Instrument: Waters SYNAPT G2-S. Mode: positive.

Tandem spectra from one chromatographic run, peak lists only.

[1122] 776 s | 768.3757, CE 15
764.969[49%]
764.769[48%]
762.243[45%]
761.369[72%]
759.469[62%]
757.130[53%]
749.908[48%]
739.469[49%]
737.112[77%]
735.326[81%]
699.755[47%]
698.215[100%]
689.143[50%]
685.428[62%]
657.947[52%]
646.766[46%]
632.721[59%]
596.960[56%]
508.308[48%]
442.784[52%]
213.110[46%]
103.075[46%]

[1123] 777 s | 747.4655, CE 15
738.121[100%]
733.019[65%]
732.677[62%]
721.113[82%]
718.787[47%]
717.660[49%]
705.754[58%]
700.107[68%]
689.934[54%]
683.416[46%]
674.766[51%]
672.068[48%]
665.613[73%]
645.593[84%]
636.876[45%]
597.184[79%]
588.968[48%]
583.687[43%]
583.362[45%]
533.541[89%]
437.905[50%]
301.849[57%]

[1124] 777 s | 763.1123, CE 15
761.492[60%]
757.220[33%]
757.008[33%]
755.479[36%]
753.218[100%]
752.476[74%]
749.440[49%]
721.278[41%]
718.773[60%]
694.081[44%]
693.436[36%]
677.435[84%]
657.565[38%]
656.007[42%]
642.385[42%]
604.579[46%]
596.727[37%]
516.460[57%]
483.311[38%]
452.538[60%]
407.255[51%]
360.224[57%]

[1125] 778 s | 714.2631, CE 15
712.717[59%]
710.679[48%]
709.421[43%]
702.587[47%]
701.772[52%]
674.093[44%]
666.479[63%]
666.405[41%]
666.138[52%]
661.441[59%]
610.631[46%]
597.681[45%]
596.714[46%]
596.321[57%]
581.526[50%]
572.196[43%]
563.833[47%]
533.545[72%]
496.965[52%]
408.812[100%]
389.031[59%]
374.887[51%]

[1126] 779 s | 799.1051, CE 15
791.625[53%]
791.356[50%]
787.816[44%]
787.735[48%]
782.687[47%]
773.460[47%]
771.039[50%]
743.450[64%]
695.654[59%]
654.148[100%]
649.391[48%]
637.179[67%]
636.400[53%]
632.850[88%]
619.469[90%]
606.869[44%]
590.364[46%]
494.309[44%]
490.286[45%]
482.283[47%]
451.161[90%]
331.869[50%]

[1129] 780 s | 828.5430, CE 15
828.540[100%]
820.515[8%]
820.170[10%]
818.225[9%]
803.152[7%]
792.294[8%]
771.481[9%]
770.488[14%]
770.476[32%]
769.475[73%]
769.461[32%]
739.930[10%]
647.489[17%]
646.498[18%]
646.486[44%]
646.471[10%]
645.492[36%]
645.476[62%]
623.513[8%]
582.362[10%]
454.522[8%]
146.982[15%]

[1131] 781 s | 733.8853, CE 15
728.802[51%]
720.843[79%]
710.932[87%]
709.405[55%]
693.022[54%]
673.488[63%]
673.417[63%]
672.413[47%]
647.408[56%]
601.491[55%]
601.357[48%]
595.647[45%]
592.158[84%]
577.355[66%]
555.584[47%]
545.593[62%]
543.339[50%]
531.493[54%]
526.948[100%]
520.303[66%]
501.565[68%]
450.142[90%]

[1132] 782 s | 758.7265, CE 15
756.056[30%]
749.810[30%]
749.619[26%]
747.798[37%]
743.766[69%]
740.456[40%]
738.893[24%]
723.504[26%]
655.388[26%]
609.371[50%]
607.964[50%]
606.562[35%]
604.580[32%]
595.872[28%]
593.951[27%]
580.002[47%]
566.098[32%]
565.330[42%]
486.013[44%]
375.219[27%]
202.021[30%]
184.073[100%]

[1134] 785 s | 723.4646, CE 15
718.346[100%]
718.032[41%]
716.795[58%]
715.784[59%]
713.113[51%]
709.121[48%]
707.097[39%]
706.475[43%]
693.421[68%]
646.832[66%]
637.585[39%]
631.032[44%]
625.416[53%]
592.675[68%]
588.967[46%]
571.543[38%]
558.005[49%]
556.587[44%]
543.092[53%]
526.572[52%]
472.142[38%]
102.895[41%]

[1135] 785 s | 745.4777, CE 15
741.767[51%]
741.161[37%]
738.322[100%]
732.666[37%]
732.258[56%]
730.299[35%]
729.650[30%]
727.360[43%]
723.296[32%]
717.957[30%]
687.911[31%]
672.007[33%]
666.408[30%]
644.603[52%]
635.398[45%]
618.712[34%]
606.705[40%]
596.361[38%]
579.086[37%]
431.059[35%]
232.919[29%]
191.174[35%]

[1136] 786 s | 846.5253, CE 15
843.719[41%]
843.620[44%]
842.780[42%]
822.724[82%]
815.239[63%]
810.536[45%]
802.230[74%]
800.503[35%]
789.264[46%]
788.452[29%]
786.447[100%]
769.441[71%]
764.216[43%]
753.703[45%]
694.799[39%]
669.416[35%]
625.881[59%]
612.627[30%]
588.351[69%]
542.300[31%]
477.297[28%]
451.269[38%]

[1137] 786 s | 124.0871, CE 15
124.090[85%]
83.060[52%]
64.889[100%]
